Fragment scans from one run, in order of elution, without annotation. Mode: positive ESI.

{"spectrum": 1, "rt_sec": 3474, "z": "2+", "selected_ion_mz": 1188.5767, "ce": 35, "mz_values": [1685.6560, 1862.9332, 1876.2299, 1883.9291, 1902.2577, 1917.2048, 1921.7482, 1924.4027, 1933.6200, 1937.1215, 1937.8835, 1938.6742, 1945.6628, 1947.3676, 1954.1790, 1958.6292, 1960.0890, 1970.6790, 1983.4553, 1989.6564, 1993.6283, 1996.8240], "intensity_values": [10, 28, 24, 21, 12, 22, 19, 12, 13, 18, 14, 14, 100, 11, 28, 36, 24, 28, 12, 21, 35, 36]}

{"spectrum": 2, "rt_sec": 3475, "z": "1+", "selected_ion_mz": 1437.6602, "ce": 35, "mz_values": [621.0474, 797.1951, 1254.0442], "intensity_values": [34, 100, 49]}

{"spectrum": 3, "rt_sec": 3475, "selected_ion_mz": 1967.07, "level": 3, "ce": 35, "mz_values": [1788.4700, 1809.0613, 1833.1731, 1877.1907, 1889.9036, 1894.9939, 1896.4377, 1911.8933, 1912.9375, 1914.5740, 1917.4792, 1926.8303, 1928.3694, 1932.0784, 1938.8562, 1942.3533, 1943.6550, 1949.1902, 1951.2488, 1953.7302, 1956.8274, 1959.5916], "intensity_values": [15, 18, 8, 20, 12, 11, 15, 6, 100, 35, 17, 39, 12, 10, 8, 15, 10, 12, 7, 9, 6, 10]}

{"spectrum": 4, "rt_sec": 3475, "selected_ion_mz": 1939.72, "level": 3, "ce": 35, "mz_values": [1754.2908, 1772.4158, 1800.5942, 1841.5618, 1848.9143, 1854.2266, 1861.0818, 1863.9675, 1876.2917, 1877.2729, 1881.6318, 1884.5627, 1896.6040, 1899.9490, 1903.2483, 1906.2332, 1911.1179, 1912.1057, 1914.9792, 1923.9797, 1930.3489, 1934.5833], "intensity_values": [6, 9, 5, 7, 19, 10, 6, 6, 6, 13, 10, 8, 6, 38, 28, 8, 7, 20, 18, 8, 9, 100]}

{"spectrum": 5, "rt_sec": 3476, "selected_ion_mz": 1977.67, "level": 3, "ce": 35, "mz_values": [1828.5034, 1844.6362, 1862.3569, 1881.8684, 1883.4529, 1885.6411, 1890.4443, 1891.7322, 1897.8977, 1902.9663, 1912.6775, 1919.8447, 1921.6531, 1938.6616, 1942.3528, 1953.4050, 1954.2903, 1958.5525, 1964.9751, 1967.6853, 1971.5652, 1972.7175], "intensity_values": [9, 15, 6, 6, 14, 27, 26, 13, 7, 6, 11, 8, 11, 24, 32, 6, 6, 9, 6, 14, 11, 100]}

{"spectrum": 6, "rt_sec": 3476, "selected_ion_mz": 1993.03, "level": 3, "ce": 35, "mz_values": [1840.1663, 1841.6372, 1886.8044, 1929.3857, 1930.0593, 1949.4973, 1950.5344, 1953.0212, 1955.0120, 1960.5542, 1963.5518, 1964.1868, 1964.9119, 1972.1484, 1973.4304, 1974.5872, 1977.6863, 1981.9895, 1984.5320, 1985.9551, 1989.2400, 1990.9219], "intensity_values": [4, 10, 7, 9, 4, 12, 4, 6, 5, 4, 16, 10, 15, 13, 4, 10, 10, 22, 13, 60, 100, 7]}

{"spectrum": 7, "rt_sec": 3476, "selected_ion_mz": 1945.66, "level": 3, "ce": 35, "mz_values": [1748.7068, 1814.7605, 1821.5315, 1822.8337, 1826.3948, 1858.0605, 1859.0598, 1860.0229, 1870.1021, 1872.3550, 1873.9722, 1885.8591, 1898.1824, 1900.9709, 1905.1719, 1912.1309, 1919.8118, 1921.7449, 1929.9333, 1930.8108, 1937.9980, 1942.5950], "intensity_values": [14, 6, 4, 3, 6, 5, 45, 5, 61, 100, 24, 29, 23, 4, 7, 18, 3, 9, 12, 5, 3, 11]}

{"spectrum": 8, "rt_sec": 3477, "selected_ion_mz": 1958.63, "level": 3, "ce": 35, "mz_values": [1771.6738, 1793.1643, 1823.0352, 1848.8000, 1854.2698, 1890.3813, 1899.4941, 1901.6240, 1906.9075, 1909.2520, 1911.1707, 1913.8625, 1920.2351, 1927.8691, 1932.4456, 1935.4534, 1946.1265, 1950.9094, 1955.6001, 1956.6887], "intensity_values": [6, 8, 4, 2, 16, 21, 8, 4, 9, 3, 14, 21, 3, 14, 19, 10, 18, 5, 10, 100]}

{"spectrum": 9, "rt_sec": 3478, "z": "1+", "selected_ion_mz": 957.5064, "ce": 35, "mz_values": [587.5782, 588.5533, 611.1763, 618.1702, 620.0828, 631.9523, 684.4234, 714.5011, 715.2404, 730.4810, 775.7176, 786.5393, 793.5046, 812.2427, 820.3181, 827.4578, 835.3704, 840.7533, 843.1491, 882.5504, 883.7375, 941.4956], "intensity_values": [38, 46, 46, 75, 32, 42, 48, 69, 70, 51, 82, 66, 26, 95, 37, 62, 54, 46, 99, 100, 40, 27]}

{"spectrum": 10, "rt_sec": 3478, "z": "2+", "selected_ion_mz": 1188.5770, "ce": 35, "mz_values": [1855.0988, 1870.0380, 1896.6132, 1902.7150, 1907.5013, 1932.3026, 1936.6783, 1940.1542, 1941.5565, 1949.3699, 1951.8044, 1957.5802, 1963.1526, 1975.6863, 1976.7689, 1979.3910, 1980.1586, 1981.5831, 1988.8527, 1989.9415, 1996.3191, 1999.6438], "intensity_values": [45, 14, 37, 31, 45, 38, 41, 36, 20, 29, 20, 13, 28, 46, 100, 43, 41, 73, 15, 18, 94, 16]}

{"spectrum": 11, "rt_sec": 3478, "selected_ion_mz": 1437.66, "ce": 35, "mz_values": [434.5262, 908.2865, 1049.8301, 1174.2317, 1206.9453, 1210.2676, 1275.4843, 1306.2412, 1380.0771, 1391.7325, 1421.1122], "intensity_values": [19, 20, 71, 60, 100, 34, 76, 41, 89, 45, 31]}

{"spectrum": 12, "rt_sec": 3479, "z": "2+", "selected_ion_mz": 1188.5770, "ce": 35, "mz_values": [1858.0219, 1890.7836, 1895.4098, 1897.6183, 1900.8704, 1904.1262, 1907.6125, 1929.3834, 1938.9130, 1948.1541, 1951.7024, 1958.5006, 1962.6642, 1966.5079, 1968.1349, 1976.9989, 1983.0051, 1986.1252, 1988.4333, 1991.3176, 1996.4198, 1999.9230], "intensity_values": [6, 4, 8, 5, 3, 14, 23, 18, 4, 30, 12, 86, 4, 4, 7, 7, 30, 3, 4, 100, 4, 7]}

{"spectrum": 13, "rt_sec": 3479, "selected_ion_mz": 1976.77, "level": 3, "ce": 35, "mz_values": [1778.1658, 1869.4309, 1893.1565, 1899.2393, 1905.1294, 1912.4490, 1914.1770, 1916.8213, 1919.1980, 1928.1292, 1933.7236, 1940.4805, 1944.4507, 1946.4316, 1947.1323, 1949.5010, 1950.7527, 1951.9673, 1953.8347, 1957.3894, 1958.6296, 1969.4856], "intensity_values": [7, 11, 4, 6, 4, 5, 8, 15, 5, 6, 4, 9, 7, 6, 9, 10, 10, 100, 4, 7, 5, 17]}

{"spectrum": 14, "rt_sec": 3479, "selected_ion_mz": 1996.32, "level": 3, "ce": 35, "mz_values": [1857.3162, 1862.1917, 1870.2908, 1917.3674, 1945.2517, 1956.8867, 1957.9299, 1960.0264, 1965.7786, 1969.3025, 1975.9204, 1977.6292, 1979.3000, 1983.2952, 1983.9124, 1984.7998, 1985.6921, 1986.3689, 1987.6243, 1988.9021, 1990.2073, 1991.4124], "intensity_values": [9, 15, 19, 7, 25, 7, 12, 8, 9, 37, 18, 11, 100, 52, 33, 8, 9, 8, 9, 30, 8, 12]}

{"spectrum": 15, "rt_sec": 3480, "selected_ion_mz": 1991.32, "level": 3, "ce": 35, "mz_values": [1773.2451, 1889.7527, 1891.3594, 1900.8525, 1902.3679, 1916.0515, 1918.0203, 1921.0735, 1924.6545, 1941.8125, 1945.6970, 1950.6340, 1955.1709, 1961.0872, 1963.1931, 1967.7646, 1974.8606, 1976.9683, 1982.9019, 1984.7632, 1986.0298, 1987.9263], "intensity_values": [13, 4, 4, 5, 9, 5, 18, 100, 6, 9, 7, 26, 6, 7, 10, 5, 6, 27, 34, 4, 53, 89]}

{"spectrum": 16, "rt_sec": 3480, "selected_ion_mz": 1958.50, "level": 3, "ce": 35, "mz_values": [1783.1406, 1799.8940, 1806.2588, 1847.8486, 1861.4824, 1869.7383, 1891.2991, 1896.5376, 1906.1543, 1915.0657, 1917.0774, 1932.9963, 1937.2207, 1940.6951, 1941.4365, 1942.0417, 1945.5862, 1947.1846, 1950.0732, 1954.0938, 1955.6785, 1956.9556], "intensity_values": [7, 6, 19, 7, 13, 14, 58, 15, 6, 6, 25, 60, 63, 62, 9, 9, 16, 55, 100, 9, 11, 8]}

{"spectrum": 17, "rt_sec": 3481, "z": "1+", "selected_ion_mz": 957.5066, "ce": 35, "mz_values": [366.8423, 444.4456, 563.3677, 652.6986, 755.4016, 843.3746, 868.4780, 897.8299, 902.3441, 910.1624, 924.3193, 932.6039, 939.3554, 940.4998], "intensity_values": [40, 24, 100, 46, 96, 49, 37, 31, 41, 91, 40, 75, 34, 53]}

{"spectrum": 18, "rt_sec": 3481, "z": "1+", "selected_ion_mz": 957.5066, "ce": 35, "mz_values": [452.2331, 459.5338, 533.5367, 600.3180, 631.5807, 705.5782, 718.5265, 724.7036, 730.3984, 793.5996, 796.6711, 809.3250, 812.2972, 820.7689, 827.4800, 853.4327, 871.0442, 872.7822, 883.8154, 901.7051, 940.5516, 941.6301], "intensity_values": [22, 100, 52, 65, 25, 31, 42, 24, 38, 17, 30, 20, 17, 28, 74, 79, 47, 27, 57, 65, 32, 58]}

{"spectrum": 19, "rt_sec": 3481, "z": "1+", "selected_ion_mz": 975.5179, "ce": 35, "mz_values": [431.0594, 457.1816, 544.2020, 545.2598, 565.3014, 678.4725, 712.3690, 713.6805, 730.3589, 731.4727, 763.6835, 783.1335, 825.3580, 826.5020, 843.4770, 844.5209, 862.3287, 891.6379, 909.4161, 938.3921, 956.7944, 957.6031], "intensity_values": [6, 5, 18, 5, 8, 12, 26, 14, 42, 34, 5, 7, 14, 14, 100, 80, 9, 8, 9, 5, 18, 14]}

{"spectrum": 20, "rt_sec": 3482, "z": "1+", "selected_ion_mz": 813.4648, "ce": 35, "mz_values": [365.3461, 381.8407, 421.3494, 426.2252, 439.0188, 457.3297, 474.2594, 566.5568, 593.5871, 596.8835, 597.6403, 611.5375, 613.8651, 614.8199, 615.4429, 633.0348, 648.3304, 650.8997, 681.3408, 784.1393, 794.3692, 795.2268], "intensity_values": [7, 7, 25, 5, 17, 100, 5, 6, 4, 17, 18, 10, 5, 16, 80, 26, 5, 5, 6, 6, 6, 9]}

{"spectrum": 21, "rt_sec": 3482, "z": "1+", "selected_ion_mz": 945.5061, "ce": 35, "mz_values": [355.3598, 421.7189, 428.2399, 573.5745, 615.1953, 701.4242, 752.8978, 756.8541, 782.3944, 795.3389, 812.4057, 814.2405, 814.8752, 823.2490, 827.8242, 832.0817, 832.6992, 854.6182, 856.8439, 875.6772, 879.4033, 927.0938], "intensity_values": [13, 26, 14, 18, 24, 13, 37, 26, 22, 34, 14, 100, 26, 95, 17, 19, 25, 19, 33, 18, 100, 18]}

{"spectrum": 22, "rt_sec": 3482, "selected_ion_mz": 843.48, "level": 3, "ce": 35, "mz_values": [232.2491, 402.4840, 427.4523, 537.1880, 576.3641, 597.5595, 650.6132, 678.2405, 696.2767, 797.5773, 825.4284], "intensity_values": [38, 25, 15, 30, 25, 33, 41, 32, 62, 100, 13]}

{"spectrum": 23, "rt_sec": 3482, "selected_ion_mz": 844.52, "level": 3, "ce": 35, "mz_values": [538.4041, 544.4073, 598.3134, 651.2379, 656.9711, 679.7617, 825.9711], "intensity_values": [73, 55, 33, 50, 19, 100, 78]}

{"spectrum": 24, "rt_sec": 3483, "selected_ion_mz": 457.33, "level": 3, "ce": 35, "mz_values": [125.5200, 187.0780, 188.8626, 207.2182, 261.2907, 263.0968, 301.4842, 305.6169, 307.2892, 411.4865, 421.4980, 427.6759, 439.6055], "intensity_values": [16, 8, 8, 12, 17, 47, 23, 17, 16, 50, 44, 42, 100]}

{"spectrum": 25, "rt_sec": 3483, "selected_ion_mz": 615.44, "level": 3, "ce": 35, "mz_values": [245.1610, 267.5704, 270.8731, 351.3586, 365.4435, 377.3472, 399.0934, 403.8005, 415.5962, 421.4174, 439.4361, 525.2777, 597.2423], "intensity_values": [14, 33, 17, 100, 72, 22, 16, 13, 45, 26, 73, 21, 97]}

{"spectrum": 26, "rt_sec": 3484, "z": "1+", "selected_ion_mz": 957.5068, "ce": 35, "mz_values": [397.4382, 419.5145, 437.3941, 455.3042, 595.3405, 613.2941, 631.1328, 646.9404, 793.4001, 795.1861, 811.2725, 812.1678, 826.5227, 827.4101, 843.2161, 892.4528, 906.6605, 917.8595, 926.5414, 941.4387, 944.6155, 945.5396], "intensity_values": [13, 12, 47, 71, 30, 79, 67, 13, 15, 16, 100, 16, 19, 51, 12, 13, 13, 15, 12, 24, 16, 13]}

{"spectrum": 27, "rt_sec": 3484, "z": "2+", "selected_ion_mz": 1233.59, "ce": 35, "mz_values": [1855.9266, 1874.4730, 1877.9163, 1883.4967, 1890.3694, 1905.0770, 1927.5901, 1930.6136, 1938.9866, 1944.3287, 1953.7784, 1957.4622, 1959.8036, 1961.0363, 1972.7600, 1978.9874, 1982.2906, 1986.9685, 1990.2712, 1991.4832, 1992.9205, 1994.4288], "intensity_values": [30, 12, 18, 10, 10, 66, 77, 24, 25, 19, 28, 73, 18, 10, 51, 94, 15, 30, 100, 16, 19, 18]}

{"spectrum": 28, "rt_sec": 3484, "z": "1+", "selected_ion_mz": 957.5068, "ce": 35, "mz_values": [414.2029, 615.2990, 623.3821, 681.4731, 686.7479, 715.1624, 746.7189, 800.4162, 827.7549, 828.5270, 836.0582, 875.8906, 878.1924, 886.0377, 887.8018, 893.4921, 900.5027, 934.9100, 940.5018, 941.6692, 944.4791, 950.4291], "intensity_values": [20, 30, 28, 26, 21, 42, 44, 27, 100, 73, 23, 33, 29, 51, 20, 33, 29, 41, 38, 46, 45, 47]}

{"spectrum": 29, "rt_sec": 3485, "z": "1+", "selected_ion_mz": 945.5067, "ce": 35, "mz_values": [394.4169, 421.4102, 439.2045, 457.4247, 489.5901, 535.4510, 553.4786, 597.3718, 615.5347, 717.0691, 747.3652, 752.6591, 765.1154, 767.0455, 782.8988, 798.6162, 814.6523, 823.3738, 829.1595, 831.7309, 899.1578, 927.5449], "intensity_values": [17, 36, 36, 35, 34, 16, 15, 35, 45, 14, 18, 18, 15, 63, 25, 13, 50, 100, 18, 24, 17, 92]}

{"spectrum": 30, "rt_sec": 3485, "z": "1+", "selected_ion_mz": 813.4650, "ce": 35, "mz_values": [263.1320, 338.9051, 343.3080, 379.2658, 421.4623, 439.2778, 457.3124, 519.1265, 579.0259, 579.7270, 596.6075, 597.4332, 615.2805, 632.6655, 633.2933, 650.8781, 663.3882, 714.5173, 734.3398, 747.3833, 758.7942, 796.5742], "intensity_values": [6, 5, 4, 4, 18, 41, 60, 4, 7, 3, 8, 23, 100, 11, 11, 6, 3, 4, 4, 3, 12, 4]}

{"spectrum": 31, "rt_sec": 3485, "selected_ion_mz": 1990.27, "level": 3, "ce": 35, "mz_values": [1835.9739, 1870.6646, 1880.5500, 1886.5063, 1904.5645, 1905.9785, 1911.7263, 1915.8027, 1930.7476, 1935.0242, 1951.0598, 1953.2222, 1954.8870, 1961.1702, 1965.7576, 1966.8923, 1968.1130, 1977.0349, 1978.2732, 1979.6047, 1985.8997, 1986.9133], "intensity_values": [3, 12, 4, 12, 10, 8, 14, 9, 3, 4, 10, 2, 57, 3, 3, 3, 28, 5, 30, 37, 2, 100]}

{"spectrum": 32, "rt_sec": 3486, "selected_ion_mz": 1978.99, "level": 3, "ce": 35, "mz_values": [1650.7996, 1824.0627, 1858.6514, 1866.9280, 1881.1350, 1888.5305, 1899.7988, 1918.8408, 1923.7888, 1925.8962, 1932.8586, 1939.3445, 1942.5352, 1946.8381, 1949.9480, 1957.5825, 1958.5200, 1961.1099, 1963.4797, 1964.3301, 1972.9226, 1977.1853], "intensity_values": [13, 24, 18, 18, 20, 11, 72, 100, 11, 13, 44, 69, 25, 21, 25, 74, 13, 47, 38, 12, 37, 29]}

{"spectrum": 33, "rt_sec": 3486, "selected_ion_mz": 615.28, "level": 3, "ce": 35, "mz_values": [324.1254, 395.2576], "intensity_values": [65, 100]}

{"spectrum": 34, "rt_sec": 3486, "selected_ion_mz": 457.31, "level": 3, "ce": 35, "mz_values": [193.1011, 206.7782, 232.9772, 245.4456, 247.2941, 261.3725, 263.3937, 281.4698, 285.2383, 287.4500, 313.2896, 339.0895, 353.4619, 399.2867, 403.5504, 421.2361, 439.6042], "intensity_values": [5, 8, 5, 6, 4, 9, 10, 4, 11, 12, 6, 6, 8, 16, 11, 30, 100]}

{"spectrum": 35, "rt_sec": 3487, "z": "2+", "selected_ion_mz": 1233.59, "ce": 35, "mz_values": [1808.6823, 1837.1500, 1849.0369, 1850.2435, 1869.6653, 1885.5038, 1902.9088, 1914.6454, 1929.8395, 1945.2826, 1949.2831, 1959.0344, 1965.5350, 1966.6747, 1967.8484, 1969.4264, 1976.6820, 1979.1707, 1981.5072, 1983.3396, 1988.6979, 1991.9628], "intensity_values": [5, 17, 6, 80, 9, 6, 6, 14, 10, 6, 30, 39, 28, 9, 22, 11, 42, 100, 8, 5, 27, 50]}

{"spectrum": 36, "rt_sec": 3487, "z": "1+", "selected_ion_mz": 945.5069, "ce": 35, "mz_values": [421.4689, 439.2941, 457.2776, 531.2732, 571.5461, 579.3484, 597.3488, 602.5987, 615.2889, 633.6065, 683.8193, 701.4712, 709.9348, 715.0671, 747.2863, 749.0468, 766.4082, 814.4117, 823.2322, 832.1605, 879.5336, 927.4382], "intensity_values": [54, 57, 52, 13, 13, 21, 43, 14, 77, 14, 16, 19, 24, 27, 12, 17, 48, 27, 71, 20, 100, 18]}

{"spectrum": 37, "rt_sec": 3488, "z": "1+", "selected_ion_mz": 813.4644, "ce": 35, "mz_values": [421.3397, 431.5276, 439.3892, 457.2040, 473.6802, 553.1463, 594.5787, 595.7315, 597.6295, 615.4328, 619.8218, 632.5824, 645.4338, 648.1431, 666.7008, 681.5334, 697.3400, 711.7951, 761.0674, 769.5126, 794.4323, 795.4752], "intensity_values": [13, 18, 61, 71, 14, 20, 51, 27, 27, 100, 22, 31, 22, 17, 46, 27, 18, 22, 13, 28, 28, 45]}

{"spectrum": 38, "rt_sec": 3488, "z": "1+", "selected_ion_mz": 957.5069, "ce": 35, "mz_values": [507.4127, 680.3784, 681.5587, 686.4636, 695.6760, 699.9185, 723.3102, 729.6504, 731.5668, 737.0008, 741.2375, 757.4430, 771.3282, 795.3201, 811.2287, 828.6667, 829.3771, 876.6599, 926.2348, 936.8200, 941.2880, 944.0901], "intensity_values": [32, 42, 65, 34, 29, 27, 30, 40, 69, 80, 64, 49, 41, 28, 56, 100, 34, 60, 32, 51, 52, 36]}

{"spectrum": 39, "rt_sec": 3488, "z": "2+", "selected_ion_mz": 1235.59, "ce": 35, "mz_values": [1784.9271, 1873.2288, 1877.9939, 1887.1764, 1897.8718, 1912.8346, 1919.7006, 1926.4830, 1937.9928, 1950.4626, 1963.0575, 1968.8134, 1973.3041, 1978.1838, 1979.2242, 1980.6813, 1982.6193, 1989.1482, 1991.8092, 1995.7991, 1997.2482, 1999.8977], "intensity_values": [6, 8, 17, 15, 7, 6, 9, 8, 17, 90, 14, 9, 9, 100, 6, 10, 7, 16, 71, 10, 12, 19]}

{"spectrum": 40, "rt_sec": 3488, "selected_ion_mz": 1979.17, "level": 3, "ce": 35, "mz_values": [1809.3391, 1847.9451, 1863.2090, 1885.1235, 1890.1687, 1894.5825, 1895.4385, 1899.1755, 1913.7244, 1923.5916, 1932.9456, 1934.3040, 1935.1687, 1937.2258, 1943.2908, 1947.2356, 1958.5496, 1960.1387, 1966.3647, 1968.3757, 1969.5789, 1975.5452], "intensity_values": [11, 7, 26, 6, 4, 24, 4, 6, 3, 23, 7, 9, 3, 8, 5, 14, 5, 20, 7, 3, 3, 100]}

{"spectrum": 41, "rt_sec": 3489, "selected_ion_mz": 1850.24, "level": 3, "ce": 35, "mz_values": [958.1388, 1644.7094, 1717.2059, 1743.3533, 1749.3541, 1761.8978, 1762.7432, 1767.5781, 1770.6312, 1774.0172, 1787.3457, 1790.3427, 1796.2462, 1797.1420, 1798.9053, 1802.5358, 1826.7491, 1832.8309, 1837.5973, 1842.2582, 1845.8882, 1847.3553], "intensity_values": [9, 15, 11, 33, 14, 17, 100, 8, 12, 13, 30, 16, 46, 47, 17, 14, 9, 55, 16, 15, 20, 20]}

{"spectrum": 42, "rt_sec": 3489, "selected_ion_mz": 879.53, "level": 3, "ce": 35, "mz_values": [303.6870, 709.7042, 766.1915, 822.7340], "intensity_values": [15, 59, 81, 100]}

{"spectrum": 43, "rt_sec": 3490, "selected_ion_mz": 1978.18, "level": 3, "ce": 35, "mz_values": [1765.4319, 1803.6326, 1815.9255, 1877.8162, 1896.4158, 1897.4900, 1905.2046, 1923.1926, 1925.8455, 1927.6648, 1932.9080, 1940.7073, 1942.0464, 1953.6208, 1958.8342, 1964.7991, 1966.2317, 1970.1619, 1971.1030, 1972.1121, 1974.8877, 1975.5256], "intensity_values": [100, 56, 8, 13, 33, 11, 8, 37, 84, 19, 45, 15, 23, 76, 9, 41, 15, 89, 13, 30, 53, 39]}

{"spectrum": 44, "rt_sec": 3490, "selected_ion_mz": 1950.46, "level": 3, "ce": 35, "mz_values": [1757.4653, 1782.4641, 1809.1150, 1820.4382, 1834.7397, 1858.3318, 1859.9702, 1863.7126, 1874.9551, 1878.6912, 1888.1589, 1889.0542, 1889.7847, 1895.9080, 1902.9617, 1905.4004, 1908.1094, 1919.7854, 1924.0554, 1930.0071, 1935.9617, 1947.4817], "intensity_values": [5, 13, 4, 26, 5, 8, 4, 3, 3, 100, 14, 3, 20, 25, 8, 9, 4, 4, 35, 38, 4, 5]}

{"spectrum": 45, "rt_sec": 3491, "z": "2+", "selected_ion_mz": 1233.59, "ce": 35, "mz_values": [1833.6803, 1883.9237, 1901.0082, 1907.9530, 1932.1097, 1946.1075, 1948.6047, 1949.5197, 1957.9110, 1960.3639, 1962.7701, 1965.4524, 1966.2815, 1970.4445, 1971.2014, 1973.6888, 1985.1312, 1991.4852, 1992.1854, 1995.5123, 1997.3137, 1999.9962], "intensity_values": [9, 11, 13, 6, 32, 22, 42, 12, 12, 8, 14, 13, 11, 73, 100, 33, 9, 28, 13, 19, 11, 21]}

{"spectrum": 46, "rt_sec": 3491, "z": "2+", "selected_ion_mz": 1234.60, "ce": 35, "mz_values": [1830.9099, 1868.7738, 1910.4515, 1917.2551, 1934.1871, 1937.1749, 1953.5369, 1954.9137, 1955.9691, 1958.7400, 1959.4386, 1961.0266, 1966.8127, 1973.0496, 1974.5756, 1976.7260, 1979.3805, 1993.4259, 1994.1039, 1994.9651, 1996.5787, 1999.9420], "intensity_values": [41, 16, 16, 25, 23, 20, 15, 17, 23, 38, 27, 16, 91, 13, 17, 13, 27, 13, 13, 68, 100, 51]}

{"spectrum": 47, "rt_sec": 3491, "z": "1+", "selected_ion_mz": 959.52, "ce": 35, "mz_values": [439.4215, 615.0703, 651.1975, 665.5247, 750.0686, 756.6653, 776.5853, 780.9177, 787.3759, 812.8802, 827.3133, 828.4076, 846.4695, 864.6369, 902.9943, 905.9859, 909.9374, 923.0679, 930.7808, 936.3826, 940.5147, 941.4910], "intensity_values": [22, 25, 52, 23, 43, 22, 31, 34, 49, 22, 26, 100, 29, 21, 28, 24, 33, 24, 26, 29, 27, 25]}

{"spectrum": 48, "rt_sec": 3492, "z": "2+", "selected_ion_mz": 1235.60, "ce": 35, "mz_values": [1841.2145, 1872.5016, 1880.1434, 1898.9999, 1908.4054, 1925.7240, 1933.6805, 1939.3822, 1944.2408, 1945.7086, 1948.8376, 1952.5198, 1955.8336, 1956.9342, 1967.2858, 1969.6400, 1979.2911, 1980.2086, 1986.1315, 1988.2574, 1992.0408, 1992.9105], "intensity_values": [26, 9, 12, 25, 49, 9, 31, 21, 10, 36, 28, 18, 20, 8, 15, 21, 14, 10, 22, 22, 100, 24]}

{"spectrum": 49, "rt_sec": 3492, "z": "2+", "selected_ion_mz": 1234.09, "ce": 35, "mz_values": [1871.1730, 1904.0608, 1918.8995, 1924.9978, 1927.2714, 1937.2063, 1938.6395, 1951.4260, 1956.6785, 1957.4656, 1959.1544, 1960.4452, 1961.4231, 1962.5676, 1966.2550, 1970.3212, 1979.7501, 1982.0198, 1983.9241, 1987.7938, 1989.4608, 1991.9524], "intensity_values": [4, 19, 3, 13, 5, 6, 20, 4, 100, 15, 6, 16, 3, 14, 3, 2, 6, 5, 3, 16, 28, 53]}

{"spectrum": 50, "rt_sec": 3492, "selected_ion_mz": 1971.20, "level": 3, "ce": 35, "mz_values": [1839.8496, 1848.5574, 1864.8303, 1867.8022, 1880.3638, 1881.5510, 1887.6663, 1890.0220, 1897.1194, 1906.3521, 1911.5432, 1920.3015, 1932.0217, 1933.8770, 1937.3149, 1947.0471, 1955.8870, 1956.9473, 1958.0674, 1959.4651, 1965.6389, 1969.0735], "intensity_values": [11, 7, 12, 9, 8, 12, 15, 24, 15, 8, 11, 10, 100, 32, 16, 20, 26, 81, 8, 6, 15, 15]}

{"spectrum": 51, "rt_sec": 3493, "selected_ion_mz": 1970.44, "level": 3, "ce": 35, "mz_values": [1844.4062, 1855.1599, 1861.2202, 1867.8398, 1880.4160, 1884.6101, 1898.9692, 1900.6917, 1905.7017, 1906.8762, 1913.0896, 1917.5295, 1928.2285, 1931.3669, 1934.9854, 1942.8347, 1950.0537, 1956.2803, 1962.6917, 1965.3142, 1966.2510, 1967.8271], "intensity_values": [25, 5, 17, 60, 5, 9, 69, 8, 4, 4, 22, 14, 100, 10, 43, 22, 36, 12, 24, 5, 11, 6]}

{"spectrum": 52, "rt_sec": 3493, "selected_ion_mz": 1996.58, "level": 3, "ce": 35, "mz_values": [1783.8950, 1834.7686, 1836.2539, 1893.4353, 1895.1511, 1906.0991, 1907.5227, 1909.4817, 1915.0955, 1925.1648, 1927.1997, 1930.1147, 1931.7771, 1938.8242, 1958.8416, 1967.2893, 1971.5007, 1973.2930, 1974.6343, 1975.8533, 1982.4089, 1989.4250], "intensity_values": [30, 17, 13, 9, 8, 15, 10, 18, 10, 15, 9, 28, 13, 14, 10, 100, 35, 11, 8, 44, 29, 88]}

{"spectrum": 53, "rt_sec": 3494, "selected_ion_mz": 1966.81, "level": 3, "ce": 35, "mz_values": [1804.8555, 1812.4089, 1821.3425, 1864.8347, 1884.9905, 1894.1189, 1900.5664, 1909.0369, 1911.2668, 1912.8328, 1918.4519, 1934.8899, 1935.5020, 1936.1919, 1937.5745, 1940.4358, 1941.1562, 1943.8369, 1944.5168, 1946.7732, 1951.5969, 1960.2712], "intensity_values": [3, 3, 9, 4, 3, 35, 4, 14, 49, 8, 26, 9, 5, 22, 21, 14, 5, 100, 16, 4, 45, 4]}

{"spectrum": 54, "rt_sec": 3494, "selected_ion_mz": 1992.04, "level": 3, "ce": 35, "mz_values": [783.4059, 1695.5205, 1833.2341, 1848.3611, 1879.9990, 1894.1560, 1908.8188, 1913.8809, 1933.2117, 1934.6143, 1936.0728, 1940.3901, 1944.5391, 1955.1641, 1965.4016, 1970.6416, 1971.7478, 1976.3677, 1979.6584, 1980.2871, 1981.9163, 1990.0701], "intensity_values": [7, 9, 16, 70, 11, 10, 14, 11, 7, 37, 27, 32, 15, 15, 22, 71, 13, 12, 100, 79, 15, 36]}

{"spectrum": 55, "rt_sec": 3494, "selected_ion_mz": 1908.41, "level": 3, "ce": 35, "mz_values": [1407.9812, 1707.6392, 1721.4001, 1733.2297, 1776.8433, 1783.2744, 1813.3906, 1840.9844, 1848.6035, 1855.4556, 1860.8047, 1862.3826, 1866.5271, 1882.6499, 1885.3147, 1889.0579, 1895.6631, 1897.0608, 1899.4734, 1901.7637, 1903.1047, 1904.1221], "intensity_values": [4, 3, 5, 4, 4, 29, 14, 4, 100, 8, 19, 5, 3, 4, 35, 30, 6, 6, 22, 74, 4, 5]}

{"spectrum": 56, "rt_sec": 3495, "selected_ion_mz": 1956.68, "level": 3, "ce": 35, "mz_values": [1695.8828, 1767.0276, 1863.2729, 1914.3977, 1918.6907, 1935.5959, 1944.1060], "intensity_values": [2, 3, 2, 100, 9, 8, 4]}

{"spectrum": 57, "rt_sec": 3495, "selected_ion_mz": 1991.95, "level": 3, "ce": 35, "mz_values": [1756.5696, 1757.4231, 1818.2014, 1873.1843, 1877.5889, 1879.9668, 1881.6960, 1894.8198, 1909.2710, 1914.6951, 1918.3640, 1937.5488, 1939.9990, 1942.5063, 1947.6003, 1948.8708, 1954.6873, 1957.8135, 1970.5103, 1972.6196, 1973.5720, 1984.5115], "intensity_values": [9, 13, 21, 7, 6, 8, 6, 34, 13, 100, 36, 25, 10, 9, 23, 24, 9, 88, 16, 42, 38, 38]}

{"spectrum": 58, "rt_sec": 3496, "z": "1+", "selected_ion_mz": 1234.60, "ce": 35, "mz_values": [501.4261, 651.7731, 767.4987, 770.6448, 813.9478, 898.3494, 938.4999, 955.4905, 980.7769, 1002.5153, 1062.0259, 1068.2300, 1069.5079, 1070.2712, 1095.1543, 1103.5643, 1159.1431, 1170.3940, 1186.8047, 1189.1993, 1213.3486, 1216.4150], "intensity_values": [33, 22, 28, 40, 64, 25, 24, 26, 46, 33, 42, 26, 57, 76, 21, 96, 45, 30, 100, 31, 31, 51]}

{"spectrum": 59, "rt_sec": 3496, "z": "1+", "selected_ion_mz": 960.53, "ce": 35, "mz_values": [454.2832, 588.3073, 679.9335, 691.2203, 698.1945, 715.4846, 723.9444, 729.4330, 756.2874, 783.3254, 785.0729, 811.5699, 817.1839, 828.4763, 829.4311, 854.5139, 875.8757, 881.6166, 898.1891, 921.0835, 935.4155, 942.1551], "intensity_values": [24, 27, 19, 45, 31, 43, 36, 18, 41, 19, 22, 100, 22, 67, 33, 18, 29, 58, 33, 31, 82, 74]}

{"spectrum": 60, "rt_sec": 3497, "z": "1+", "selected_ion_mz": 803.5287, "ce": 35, "mz_values": [319.2124, 347.1286, 460.2649, 531.3824, 559.2430, 644.3977, 671.7932, 672.4460, 784.7622, 785.5022], "intensity_values": [2, 7, 28, 3, 87, 6, 14, 100, 2, 9]}

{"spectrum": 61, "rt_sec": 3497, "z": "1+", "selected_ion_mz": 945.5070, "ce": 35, "mz_values": [539.2863, 622.8630, 633.5717, 665.6625, 715.2072, 716.5089, 769.5889, 776.6221, 806.4984, 808.3552, 814.5460, 823.7123, 826.1392, 833.3449, 834.0707, 849.8991, 850.5287, 880.3719, 914.6578, 924.1526, 928.5665, 930.0180], "intensity_values": [13, 14, 14, 17, 16, 14, 16, 14, 21, 18, 100, 86, 18, 15, 17, 28, 26, 21, 14, 26, 33, 20]}

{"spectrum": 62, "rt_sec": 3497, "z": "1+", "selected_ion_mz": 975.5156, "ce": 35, "mz_values": [380.2003, 430.7884, 572.1075, 651.5635, 680.1309, 695.5580, 712.4333, 713.6339, 715.6164, 731.3240, 767.6409, 826.0403, 843.5121, 844.5258, 872.6660, 893.2026, 894.0568, 922.8754, 927.4223, 941.6477, 957.7648, 960.2517], "intensity_values": [19, 16, 28, 40, 49, 21, 20, 23, 25, 35, 16, 19, 100, 77, 19, 25, 22, 39, 17, 31, 29, 18]}

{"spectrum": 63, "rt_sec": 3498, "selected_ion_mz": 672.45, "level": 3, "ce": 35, "mz_values": [347.1105, 460.2424, 559.3594, 644.4271], "intensity_values": [3, 9, 100, 7]}

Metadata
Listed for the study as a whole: food metagenome, blank sample
MS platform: LTQ-FT (Thermo Fisher Scientific)
Sample: food: Natto; organism: food metagenome
Data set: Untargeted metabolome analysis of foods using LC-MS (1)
